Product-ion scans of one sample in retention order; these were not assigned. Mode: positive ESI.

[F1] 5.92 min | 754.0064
strong, 50-100% at m/z 711.9561.
medium, 10-50% at m/z 520.8669 / 669.0294 / 712.9613 / 713.9468 / 713.9927 / 714.9581.
weak, 0-10% at m/z 324.9327 / 359.2467 / 392.8664 / 402.0648 / 507.1256 / 556.9429 / 575.0203.

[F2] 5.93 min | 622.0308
strong, 50-100% at m/z 622.0300.
medium, 10-50% at m/z 257.2065 / 286.9481 / 291.2266 / 477.9934 / 495.1046 / 498.0292 / 513.9562 / 519.8727 / 540.0017 / 599.1570.
weak, 0-10% at m/z 236.9460 / 332.0398 / 570.9420.

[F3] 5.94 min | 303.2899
strong, 50-100% at m/z 258.2840 / 284.2951.
medium, 10-50% at m/z 234.0326 / 240.2673 / 248.0861 / 248.8930 / 251.1398 / 259.1126 / 265.1325 / 266.1948 / 275.1479 / 284.0783 / 285.2968 / 297.1912.

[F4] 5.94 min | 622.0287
strong, 50-100% at m/z 622.0250.
medium, 10-50% at m/z 197.0362 / 300.9869 / 327.8252 / 353.2303 / 395.0267 / 410.8584 / 466.9384 / 488.6727 / 539.7271 / 540.9976 / 554.4761 / 586.2181 / 615.0585.

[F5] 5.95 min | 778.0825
strong, 50-100% at m/z 693.9900.
medium, 10-50% at m/z 336.1065 / 337.2066 / 420.9911 / 501.9432 / 532.9713 / 583.9213 / 607.0192 / 684.8005 / 694.9818 / 695.0242 / 737.0350 / 750.6607 / 758.9654.

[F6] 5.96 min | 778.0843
strong, 50-100% at m/z 693.9951.
medium, 10-50% at m/z 523.1109 / 581.9810 / 620.4573 / 694.2340 / 704.0174.
weak, 0-10% at m/z 353.3066 / 456.9297 / 516.9993 / 645.1068 / 674.9545 / 685.0085 / 694.9724 / 715.9708.

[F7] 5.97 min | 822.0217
strong, 50-100% at m/z 822.0198.
medium, 10-50% at m/z 272.7870 / 351.4283 / 440.7823 / 510.9136 / 581.9276 / 650.9836 / 730.2010 / 800.9953.
weak, 0-10% at m/z 368.9889 / 461.1089 / 610.4432 / 693.0418 / 762.4196.

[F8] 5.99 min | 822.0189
strong, 50-100% at m/z 822.0226.
medium, 10-50% at m/z 247.0701 / 364.8412 / 383.0173 / 442.7144 / 493.2571 / 495.9306 / 499.1791 / 658.4409 / 660.8447 / 725.8704 / 764.9541 / 769.0552 / 769.2627.

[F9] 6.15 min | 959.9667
strong, 50-100% at m/z 957.9969.
medium, 10-50% at m/z 229.0384 / 257.1287 / 363.4039 / 425.0396 / 473.0446 / 523.9446 / 762.6877 / 832.3678 / 832.8060 / 860.6192 / 865.7681 / 917.3881 / 958.1346.

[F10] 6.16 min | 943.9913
strong, 50-100% at m/z 943.9902.
weak, 0-10% at m/z 269.1123 / 270.9262 / 271.1568 / 372.1713 / 442.4922 / 476.9232 / 528.8319 / 559.0352 / 656.9806 / 691.0717 / 793.9279 / 865.2576 / 928.9739.

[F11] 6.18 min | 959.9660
strong, 50-100% at m/z 957.9911.
medium, 10-50% at m/z 292.9941 / 355.1071 / 383.8981 / 578.6382 / 622.9597 / 647.0805 / 683.2199 / 702.6776 / 728.5272 / 734.7110 / 749.6915 / 902.0211 / 949.9702.

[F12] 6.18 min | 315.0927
strong, 50-100% at m/z 225.0459.
medium, 10-50% at m/z 191.0011 / 207.0281 / 209.0092 / 214.2201 / 227.0267 / 229.0795 / 281.0497 / 298.3091 / 299.0580.
weak, 0-10% at m/z 226.0466 / 233.8597 / 247.1641 / 313.1627.

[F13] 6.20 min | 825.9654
strong, 50-100% at m/z 825.9664.
weak, 0-10% at m/z 235.0004 / 305.1162 / 310.9659 / 519.1794 / 535.1301 / 565.8119 / 574.9761 / 581.0353 / 581.9277 / 591.0021 / 598.1402 / 661.1737 / 695.8986.

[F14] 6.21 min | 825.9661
strong, 50-100% at m/z 825.9673.
weak, 0-10% at m/z 389.1822 / 408.1364 / 422.9604 / 436.0151 / 602.3005 / 693.9518 / 758.0401 / 784.9878 / 790.6473 / 797.0119 / 822.0161 / 823.0394 / 824.0717.

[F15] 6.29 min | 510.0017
strong, 50-100% at m/z 246.9660 / 289.9414 / 319.9891 / 348.7991 / 395.4807 / 395.9942 / 411.9350 / 424.4775 / 433.4962 / 442.4788 / 452.4876 / 489.9845 / 507.4985.
medium, 10-50% at m/z 327.7198.

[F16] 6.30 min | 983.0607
strong, 50-100% at m/z 922.0112.
medium, 10-50% at m/z 782.3638 / 864.0645 / 878.9771 / 923.0148 / 939.9078.
weak, 0-10% at m/z 326.8893 / 332.9501 / 364.9698 / 691.7046 / 789.9863 / 794.7940 / 922.0878 / 928.9703.

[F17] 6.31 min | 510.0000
strong, 50-100% at m/z 395.4864.
medium, 10-50% at m/z 180.9413 / 198.9921 / 231.0541 / 246.9705 / 283.0549 / 291.1855 / 308.7461 / 339.0175 / 395.9796 / 424.4714 / 433.4733 / 489.4686 / 499.0337.

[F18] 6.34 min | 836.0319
strong, 50-100% at m/z 808.0040 / 836.0374.
medium, 10-50% at m/z 174.8810 / 201.0524 / 222.9407 / 259.0441 / 273.9787 / 300.0780 / 531.0443 / 563.9838 / 662.7557 / 675.9847 / 809.0056 / 812.0507.

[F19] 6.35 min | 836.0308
strong, 50-100% at m/z 808.0016 / 836.0351.
medium, 10-50% at m/z 243.0128 / 292.2049 / 311.0386 / 345.0022 / 401.1684 / 525.1030 / 557.7263 / 675.9781 / 729.9780 / 751.0565 / 778.8839 / 808.9837.

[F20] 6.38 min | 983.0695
strong, 50-100% at m/z 922.0088.
medium, 10-50% at m/z 204.0668 / 507.9943 / 666.9987 / 922.0823.
weak, 0-10% at m/z 245.0338 / 281.0519 / 295.1878 / 373.1578 / 573.3403 / 645.7838 / 690.9768 / 751.0966 / 930.9644.

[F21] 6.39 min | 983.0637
strong, 50-100% at m/z 922.0167.
medium, 10-50% at m/z 239.0614 / 338.7856 / 367.0708 / 492.1326 / 540.7186 / 586.1402 / 652.9799 / 709.5465 / 747.7998 / 755.0369 / 870.8516 / 923.0198 / 944.0593.

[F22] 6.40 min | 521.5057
strong, 50-100% at m/z 242.9465 / 259.9132 / 263.1633 / 280.1575 / 339.9522 / 340.9245 / 386.4761 / 431.9149 / 431.9552 / 433.9405 / 442.9153 / 454.9485.
medium, 10-50% at m/z 395.9955 / 442.4781.

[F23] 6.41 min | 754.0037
strong, 50-100% at m/z 711.9569.
medium, 10-50% at m/z 712.9642 / 713.9541.
weak, 0-10% at m/z 333.0116 / 378.7075 / 382.1930 / 468.3456 / 469.9157 / 474.7081 / 487.9250 / 592.0925 / 685.0334 / 695.0287 / 714.9523.

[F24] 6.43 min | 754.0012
strong, 50-100% at m/z 711.9627.
medium, 10-50% at m/z 228.8894 / 328.9897 / 350.7255 / 364.8999 / 536.9705 / 629.3550 / 712.9579 / 713.9812 / 714.9332.
weak, 0-10% at m/z 283.0389 / 342.8802 / 378.7857 / 523.4744.

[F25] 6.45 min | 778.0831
strong, 50-100% at m/z 693.9926.
medium, 10-50% at m/z 244.0332 / 269.0250.
weak, 0-10% at m/z 233.0667 / 513.1217 / 541.9252 / 546.0474 / 547.0142 / 571.1746 / 579.9955 / 637.0640 / 680.9538 / 695.0117 / 697.0701.

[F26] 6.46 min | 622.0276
strong, 50-100% at m/z 622.0264.
medium, 10-50% at m/z 265.1844 / 562.9933 / 619.8815.
weak, 0-10% at m/z 225.0750 / 240.8666 / 267.9447 / 321.2319 / 398.0040 / 456.9881 / 477.9919 / 540.0339 / 557.9995 / 620.1761.

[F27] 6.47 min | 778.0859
strong, 50-100% at m/z 693.9944.
medium, 10-50% at m/z 328.0119 / 417.9869 / 694.9921.
weak, 0-10% at m/z 285.9333 / 297.9347 / 476.0376 / 481.0693 / 498.7290 / 523.4603 / 539.9613 / 554.7620 / 680.0306 / 713.0057.

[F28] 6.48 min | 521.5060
strong, 50-100% at m/z 209.0226 / 300.9370 / 391.2114 / 395.4830 / 421.8339 / 424.4178.
medium, 10-50% at m/z 264.0002 / 277.1840 / 308.9549 / 360.9961 / 370.9653 / 373.0500 / 433.9352 / 481.2850.

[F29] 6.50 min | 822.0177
strong, 50-100% at m/z 822.0141.
medium, 10-50% at m/z 230.9650 / 257.9668 / 274.9701 / 360.0716 / 523.0165 / 545.9548 / 578.0076 / 632.3165 / 663.3843 / 680.9934 / 693.9349 / 751.1647.
weak, 0-10% at m/z 695.0323.

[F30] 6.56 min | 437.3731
strong, 50-100% at m/z 385.3131 / 386.3199 / 403.3189.
medium, 10-50% at m/z 185.1316 / 208.1850 / 215.0436 / 226.1751 / 235.2086 / 275.2013 / 316.1811 / 359.3302 / 401.8057 / 402.3348 / 404.3347.

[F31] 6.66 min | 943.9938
strong, 50-100% at m/z 943.9906.
medium, 10-50% at m/z 254.0599 / 456.9942.
weak, 0-10% at m/z 392.0744 / 498.4805 / 623.3487 / 626.2781 / 771.7585 / 783.4301 / 870.0737 / 902.0238 / 908.6540 / 921.0013 / 941.1674.

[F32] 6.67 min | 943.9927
strong, 50-100% at m/z 943.9902.
medium, 10-50% at m/z 851.4057.
weak, 0-10% at m/z 237.1466 / 498.4955 / 502.7539 / 506.8575 / 558.8551 / 630.1143 / 690.0150 / 693.7642 / 708.8728 / 721.0481 / 748.9233 / 793.1561.

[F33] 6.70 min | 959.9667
strong, 50-100% at m/z 958.0002.
medium, 10-50% at m/z 280.9727 / 353.3119 / 433.7724 / 915.9310.
weak, 0-10% at m/z 504.0016 / 518.8126 / 556.9388 / 675.2137 / 678.9583 / 738.3649 / 752.9464 / 926.2484 / 945.0687.

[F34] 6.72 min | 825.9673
strong, 50-100% at m/z 825.9667.
weak, 0-10% at m/z 288.9693 / 410.9051 / 412.7895 / 545.8063 / 572.6799 / 575.8071 / 576.1851 / 596.9741 / 642.3701 / 693.9485 / 694.0355 / 694.8481 / 780.9953.

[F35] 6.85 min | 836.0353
strong, 50-100% at m/z 808.0060 / 836.0242.
medium, 10-50% at m/z 278.0589 / 330.7848 / 545.1603 / 675.9688 / 694.9744 / 698.9884 / 757.0801 / 801.0998 / 808.9921 / 810.0060.
weak, 0-10% at m/z 486.9415 / 650.1543.

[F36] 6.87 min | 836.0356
strong, 50-100% at m/z 807.9993 / 836.0297.
medium, 10-50% at m/z 205.0154 / 211.1431 / 293.0172 / 368.1363 / 497.9430 / 528.2428 / 565.5142 / 594.8924 / 610.9523 / 629.2751 / 808.1235 / 809.0195.

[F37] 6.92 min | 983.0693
strong, 50-100% at m/z 922.0127.
medium, 10-50% at m/z 433.2143 / 453.3489 / 485.0317 / 529.9363 / 584.6815 / 615.8271 / 682.7084 / 789.9913 / 791.0393 / 815.3566 / 903.0993 / 919.0297 / 923.0065.

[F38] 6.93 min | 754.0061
strong, 50-100% at m/z 711.9579.
medium, 10-50% at m/z 558.8083 / 579.9532 / 712.9606 / 713.9476.
weak, 0-10% at m/z 345.0211 / 377.9096 / 503.8157 / 617.0369 / 646.9102 / 654.5558 / 679.7833 / 712.1075 / 751.3859.

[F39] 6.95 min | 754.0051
strong, 50-100% at m/z 711.9521.
medium, 10-50% at m/z 249.1622 / 274.9330 / 279.0998 / 348.9281 / 451.9413 / 712.9581.
weak, 0-10% at m/z 277.0269 / 285.0233 / 320.7883 / 447.9902 / 584.2438 / 712.2503 / 750.4085.

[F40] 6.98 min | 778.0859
strong, 50-100% at m/z 693.9932.
medium, 10-50% at m/z 216.1411 / 259.1354 / 566.8735 / 684.1039.
weak, 0-10% at m/z 216.8903 / 275.9383 / 341.0943 / 449.0031 / 523.4825 / 544.9735 / 551.5143 / 695.0115 / 739.6663.

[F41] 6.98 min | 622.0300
strong, 50-100% at m/z 622.0304.
medium, 10-50% at m/z 257.1168 / 276.8273 / 280.0455 / 301.1354 / 321.2115 / 349.0981 / 378.7335 / 415.9953 / 425.3217 / 468.9908 / 565.2669 / 602.0289 / 613.9738.

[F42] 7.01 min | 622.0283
strong, 50-100% at m/z 622.0270.
medium, 10-50% at m/z 223.1011 / 273.1929 / 367.2747 / 385.1437 / 387.8436 / 398.9005 / 403.8376 / 405.1620 / 498.7958 / 506.3103 / 539.9976 / 542.0168.
weak, 0-10% at m/z 508.8221.

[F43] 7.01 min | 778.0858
strong, 50-100% at m/z 693.9868.
medium, 10-50% at m/z 190.9719 / 299.0637 / 385.2129 / 387.2968 / 395.8911 / 429.0868 / 429.9579 / 518.8149 / 523.4649 / 573.2170 / 597.4064 / 619.9958 / 695.0041.

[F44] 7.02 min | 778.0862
strong, 50-100% at m/z 693.9913.
medium, 10-50% at m/z 287.2222 / 615.9063 / 694.2349 / 694.9936.
weak, 0-10% at m/z 287.0125 / 313.3152 / 363.2528 / 447.0244 / 521.8449 / 529.2496 / 579.9941 / 627.2160 / 682.6618.

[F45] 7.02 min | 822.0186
strong, 50-100% at m/z 822.0186.
medium, 10-50% at m/z 366.7606 / 452.1364 / 497.3885 / 503.1284 / 566.4442 / 601.4041 / 603.3451 / 613.3281 / 636.4677 / 644.9263 / 647.7078.
weak, 0-10% at m/z 678.8622 / 710.2685.

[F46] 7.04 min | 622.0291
strong, 50-100% at m/z 622.0309.
medium, 10-50% at m/z 209.1148 / 226.9016 / 291.9469 / 306.9885 / 397.9703 / 430.0214 / 460.2695 / 460.8464 / 477.9950 / 517.0107 / 548.1801 / 620.0679.
weak, 0-10% at m/z 312.7468.

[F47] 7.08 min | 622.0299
strong, 50-100% at m/z 622.0294.
medium, 10-50% at m/z 230.0801 / 302.0537 / 317.1999 / 442.0743.
weak, 0-10% at m/z 341.2003 / 371.9810 / 383.0513 / 385.2474 / 408.2442 / 475.9966 / 484.7870 / 538.0102 / 540.0015.

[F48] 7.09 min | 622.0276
strong, 50-100% at m/z 622.0316.
medium, 10-50% at m/z 257.0050 / 353.9648 / 383.9998 / 437.8256 / 451.2310 / 458.8672 / 475.9868 / 485.0049 / 503.1491 / 540.0137 / 541.9880 / 553.2402 / 619.3587.

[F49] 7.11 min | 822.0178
strong, 50-100% at m/z 822.0145.
medium, 10-50% at m/z 267.1245 / 275.1659 / 371.2289 / 414.8120 / 481.3154 / 494.9971 / 612.0605 / 614.8122 / 640.1460 / 693.9863 / 755.9741 / 782.9553 / 794.8966.

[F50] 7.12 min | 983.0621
strong, 50-100% at m/z 922.0043.
medium, 10-50% at m/z 349.2554 / 471.7059 / 482.8063 / 546.2469 / 683.0262 / 796.9543 / 912.9787 / 923.0009 / 925.1118 / 930.0647 / 931.0746 / 938.4930 / 943.9850.

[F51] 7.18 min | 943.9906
strong, 50-100% at m/z 943.9987.
medium, 10-50% at m/z 390.8441 / 424.4643 / 536.2811 / 551.1083 / 551.5220 / 708.8105 / 760.1515 / 800.9286.
weak, 0-10% at m/z 243.0800 / 453.0570 / 506.7990 / 902.0194 / 942.1057.

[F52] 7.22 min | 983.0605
strong, 50-100% at m/z 922.0119.
medium, 10-50% at m/z 182.9572 / 307.1617 / 331.9789 / 445.2278 / 504.7154 / 533.9846 / 600.1806 / 608.9532 / 680.7439 / 803.0519 / 823.0531 / 923.0030 / 942.2935.

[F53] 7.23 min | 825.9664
strong, 50-100% at m/z 825.9707.
weak, 0-10% at m/z 235.0612 / 309.2814 / 322.9115 / 436.9397 / 490.2771 / 526.6515 / 589.5622 / 722.0521 / 731.2431 / 755.8978 / 807.1749 / 822.0181 / 823.0386.

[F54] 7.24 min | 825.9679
strong, 50-100% at m/z 825.9622.
medium, 10-50% at m/z 822.0134.
weak, 0-10% at m/z 297.0549 / 397.2000 / 507.7802 / 534.9976 / 548.6326 / 576.5171 / 637.3018 / 651.0704 / 683.9730 / 725.2512 / 747.0004 / 810.5844.

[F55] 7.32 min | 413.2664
strong, 50-100% at m/z 413.2647.
medium, 10-50% at m/z 243.1700 / 256.0079 / 262.9565 / 298.9892 / 323.2218 / 366.2044 / 367.2098 / 385.3020.
weak, 0-10% at m/z 328.1247 / 374.8269.

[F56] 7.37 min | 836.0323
strong, 50-100% at m/z 808.0078 / 836.0327.
medium, 10-50% at m/z 264.2422 / 283.2697 / 336.9846 / 386.9280 / 440.6796 / 457.0633 / 523.9438 / 603.5218 / 639.6672 / 809.0099 / 818.0862.
weak, 0-10% at m/z 511.4813.

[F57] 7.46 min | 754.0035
strong, 50-100% at m/z 711.9465 / 713.9597.
medium, 10-50% at m/z 300.9240 / 381.0156 / 434.7159 / 474.0554 / 475.2269 / 561.0137 / 712.9637.
weak, 0-10% at m/z 260.1254 / 376.0507 / 416.7245 / 695.4030 / 712.0662.

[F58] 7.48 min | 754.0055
strong, 50-100% at m/z 711.9571.
medium, 10-50% at m/z 175.0399 / 476.9771 / 681.1453 / 713.9489.
weak, 0-10% at m/z 234.9172 / 343.2508 / 365.1312 / 495.4479 / 543.9537 / 551.0536 / 560.9854 / 561.9551 / 714.9591.

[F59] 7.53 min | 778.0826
strong, 50-100% at m/z 693.9901.
medium, 10-50% at m/z 170.8569 / 233.2249 / 599.1340 / 713.3911.
weak, 0-10% at m/z 215.0868 / 360.0257 / 440.9229 / 472.9950 / 518.9781 / 561.9734 / 603.5189 / 682.9902 / 696.0063.

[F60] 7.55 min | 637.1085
strong, 50-100% at m/z 637.1068.
medium, 10-50% at m/z 283.0581 / 301.0601 / 345.9651 / 418.0313.
weak, 0-10% at m/z 223.0618 / 250.1701 / 286.0053 / 343.0049 / 356.0775 / 453.3543 / 523.4760 / 620.2402 / 635.3367.

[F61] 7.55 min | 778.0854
strong, 50-100% at m/z 693.9974.
medium, 10-50% at m/z 232.9532 / 438.6599 / 647.7055 / 663.0204.
weak, 0-10% at m/z 213.1590 / 287.0777 / 498.9218 / 515.9300 / 574.4855 / 580.8931 / 694.9982 / 705.4758 / 741.4939.

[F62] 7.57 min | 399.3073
strong, 50-100% at m/z 399.3069.
medium, 10-50% at m/z 216.8907 / 287.1225 / 300.2930.
weak, 0-10% at m/z 355.2089 / 379.3274 / 380.3343 / 393.2041.

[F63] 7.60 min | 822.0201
strong, 50-100% at m/z 822.0184.
medium, 10-50% at m/z 256.9590 / 353.9499 / 363.2391 / 415.2270 / 518.2359 / 554.9020 / 581.1505 / 628.5624 / 628.9860 / 636.1503 / 698.9813 / 706.4908 / 720.7572.

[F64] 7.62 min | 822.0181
strong, 50-100% at m/z 822.0099.
medium, 10-50% at m/z 399.1408 / 402.8781 / 463.1550 / 578.8566 / 696.4490.
weak, 0-10% at m/z 297.0289 / 308.9360 / 317.2094 / 371.1235 / 447.2967 / 507.8379 / 695.9767 / 704.0606.

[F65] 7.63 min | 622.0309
strong, 50-100% at m/z 622.0326.
medium, 10-50% at m/z 232.9593 / 256.9973 / 272.7971 / 485.9694 / 540.0240.
weak, 0-10% at m/z 290.9272 / 294.7860 / 311.2507 / 343.2162 / 477.9884 / 558.3255 / 619.3995 / 619.4414.

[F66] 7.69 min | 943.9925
strong, 50-100% at m/z 943.9871.
medium, 10-50% at m/z 288.1559 / 424.4906 / 560.8369.
weak, 0-10% at m/z 176.8715 / 467.0646 / 583.1818 / 599.5098 / 662.1194 / 707.0323 / 751.0468 / 807.9998 / 816.1346 / 861.8883.

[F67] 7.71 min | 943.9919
strong, 50-100% at m/z 943.9827.
medium, 10-50% at m/z 203.0999 / 489.7037 / 553.0043 / 575.4994 / 613.3323.
weak, 0-10% at m/z 291.2467 / 526.0733 / 643.1424 / 710.4091 / 882.5919 / 902.9844 / 936.5507 / 941.1561.

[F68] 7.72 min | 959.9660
strong, 50-100% at m/z 957.9838.
medium, 10-50% at m/z 267.1240 / 305.2455 / 310.7600 / 436.7040 / 439.1571 / 475.9472 / 521.2853 / 609.1863 / 672.9639 / 685.1072 / 687.1937 / 761.7482 / 807.9835.

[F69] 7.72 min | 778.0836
strong, 50-100% at m/z 693.9918.
medium, 10-50% at m/z 184.0712 / 207.2108 / 256.8175 / 473.2261 / 477.9650 / 503.1006 / 537.1925 / 570.6365 / 616.8948 / 694.9780.
weak, 0-10% at m/z 313.2617 / 561.9830 / 695.9896.

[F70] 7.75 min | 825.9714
strong, 50-100% at m/z 825.9666.
medium, 10-50% at m/z 822.0203.
weak, 0-10% at m/z 274.9688 / 359.1802 / 413.9492 / 445.8100 / 506.4084 / 538.1970 / 540.2023 / 554.9442 / 581.9445 / 639.8575 / 691.3459 / 823.5370.

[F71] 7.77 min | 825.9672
strong, 50-100% at m/z 825.9651.
medium, 10-50% at m/z 302.1069 / 438.7236.
weak, 0-10% at m/z 422.0980 / 514.7019 / 525.9498 / 549.4826 / 614.5635 / 693.9407 / 718.4647 / 746.0472 / 778.9856 / 821.9944 / 822.0391.

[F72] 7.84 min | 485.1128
strong, 50-100% at m/z 301.0585 / 485.1116.
medium, 10-50% at m/z 223.0630 / 225.0422 / 226.0445 / 227.0375 / 283.0478 / 285.0349 / 299.0630 / 300.0670.
weak, 0-10% at m/z 224.0639 / 228.0423 / 281.0520 / 302.0589.

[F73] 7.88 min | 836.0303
strong, 50-100% at m/z 807.9922 / 836.0327.
medium, 10-50% at m/z 363.1791 / 371.0206 / 449.0495 / 513.7441 / 536.6721 / 576.5038 / 733.0851 / 736.1637 / 808.0599 / 808.9611 / 809.0027 / 822.8715.

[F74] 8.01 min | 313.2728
strong, 50-100% at m/z 283.0307.
medium, 10-50% at m/z 207.0341 / 225.0438 / 227.0225 / 248.9869 / 265.0206 / 266.0205 / 267.0004 / 268.0014 / 281.0503 / 284.0338 / 299.0631 / 300.0623.
weak, 0-10% at m/z 268.9939.

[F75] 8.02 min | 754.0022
strong, 50-100% at m/z 711.9668.
medium, 10-50% at m/z 328.8936 / 384.7514 / 427.9657 / 450.1782 / 675.9791 / 676.9192 / 712.9616 / 713.9534.
weak, 0-10% at m/z 387.0402 / 432.6949 / 505.1876 / 527.2112 / 569.8157.

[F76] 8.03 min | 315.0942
strong, 50-100% at m/z 225.0406 / 267.0005 / 283.0297.
medium, 10-50% at m/z 226.0468 / 248.9884 / 265.0208 / 266.0212 / 267.9989 / 268.9974 / 284.0300 / 285.0283 / 299.0625 / 300.0633 / 301.0609.

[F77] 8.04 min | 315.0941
strong, 50-100% at m/z 225.0434 / 267.0008 / 283.0313 / 299.0629.
medium, 10-50% at m/z 226.0428 / 227.0219 / 265.0193 / 266.0198 / 267.9972 / 268.9956 / 281.0510 / 284.0310 / 285.0293 / 300.0612.

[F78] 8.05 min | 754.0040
strong, 50-100% at m/z 711.9608 / 713.9503.
medium, 10-50% at m/z 358.8103 / 585.3312 / 712.9649.
weak, 0-10% at m/z 239.2351 / 287.1226 / 386.9431 / 434.6886 / 451.2195 / 579.9315 / 712.3828 / 714.9484 / 751.5036.

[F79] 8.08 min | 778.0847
strong, 50-100% at m/z 693.9932.
medium, 10-50% at m/z 200.8633 / 355.2274 / 393.3507 / 469.0186 / 524.4816 / 561.9904 / 608.8622 / 694.9897.
weak, 0-10% at m/z 308.0535 / 367.8889 / 509.0964 / 525.4742 / 694.0773.

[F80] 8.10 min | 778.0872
strong, 50-100% at m/z 693.9941.
medium, 10-50% at m/z 315.0552 / 381.2728 / 382.9760 / 429.0004 / 523.4846 / 561.9696 / 669.0237 / 689.3864 / 694.9918.
weak, 0-10% at m/z 256.9649 / 327.1959 / 607.0425 / 630.1519.

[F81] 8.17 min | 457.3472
strong, 50-100% at m/z 457.3524.
medium, 10-50% at m/z 267.3067 / 295.1494 / 423.1344 / 424.3006.
weak, 0-10% at m/z 204.9360 / 273.1144 / 327.2739 / 351.1870.

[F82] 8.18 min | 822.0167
strong, 50-100% at m/z 822.0045.
medium, 10-50% at m/z 205.0113 / 217.0998 / 231.1009 / 287.2355 / 291.9655 / 421.8648 / 442.3000 / 494.4027 / 575.6438 / 577.8903 / 649.0027 / 806.6414 / 818.4802.

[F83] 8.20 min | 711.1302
strong, 50-100% at m/z 711.1231.
medium, 10-50% at m/z 224.0666 / 225.1646 / 235.0239 / 299.0606 / 342.2719 / 345.9921 / 348.9619 / 357.0741 / 361.0308 / 366.7141 / 417.0420 / 494.3391 / 653.4000.

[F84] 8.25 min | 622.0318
strong, 50-100% at m/z 622.0233.
medium, 10-50% at m/z 291.9937 / 303.9373 / 328.9129 / 407.1131 / 542.0445 / 620.3625.
weak, 0-10% at m/z 277.2953 / 286.1895 / 289.1617 / 368.9664 / 437.2697 / 477.9902 / 540.0023.

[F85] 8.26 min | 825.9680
strong, 50-100% at m/z 825.9641.
weak, 0-10% at m/z 256.8232 / 265.2470 / 452.7049 / 464.7887 / 520.9674 / 554.0245 / 587.0001 / 640.9334 / 693.9806 / 701.4688 / 789.9968 / 823.0302 / 823.7034.

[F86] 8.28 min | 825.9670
strong, 50-100% at m/z 825.9639.
medium, 10-50% at m/z 576.5217 / 822.0176 / 823.0477.
weak, 0-10% at m/z 318.7759 / 321.9258 / 326.7734 / 462.0602 / 479.0857 / 550.9633 / 575.5026 / 693.8434 / 822.9955 / 823.7825.

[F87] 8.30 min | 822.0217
strong, 50-100% at m/z 822.0175.
medium, 10-50% at m/z 188.9992 / 309.2371 / 363.8932 / 367.0387 / 523.4632 / 566.3804 / 589.3462 / 603.4890 / 667.0483 / 669.4346 / 731.2600 / 741.4354 / 789.4531.

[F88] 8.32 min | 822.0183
strong, 50-100% at m/z 822.0139.
medium, 10-50% at m/z 218.1531 / 230.1201 / 323.2180 / 363.0584 / 381.3102 / 383.4181 / 479.0136 / 517.2224 / 535.5931 / 554.9210 / 568.9383 / 618.5559 / 734.1907.

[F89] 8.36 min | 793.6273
strong, 50-100% at m/z 250.1769.
medium, 10-50% at m/z 206.1522 / 221.1742 / 236.1630 / 251.1834 / 266.1719 / 267.1734.
weak, 0-10% at m/z 192.1336 / 195.1166 / 220.1677 / 248.1689 / 362.3074 / 406.2916 / 408.3235.

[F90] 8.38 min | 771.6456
strong, 50-100% at m/z 209.1788 / 228.1974.
medium, 10-50% at m/z 173.1354 / 175.1463 / 180.1743 / 192.1486 / 193.1588 / 199.1916 / 208.1686 / 209.1493 / 211.1673 / 226.1774 / 227.1864 / 229.1891.

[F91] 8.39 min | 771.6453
strong, 50-100% at m/z 199.1939 / 209.1778 / 228.1951.
medium, 10-50% at m/z 173.1317 / 175.1487 / 192.1427 / 194.1652 / 199.2268 / 211.1667 / 226.1803 / 227.1893 / 229.2017 / 244.1872 / 563.5021.

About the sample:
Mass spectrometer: maXis
Method: C18 reversed phase, ESI, maXis Q-TOF
Run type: standard
Data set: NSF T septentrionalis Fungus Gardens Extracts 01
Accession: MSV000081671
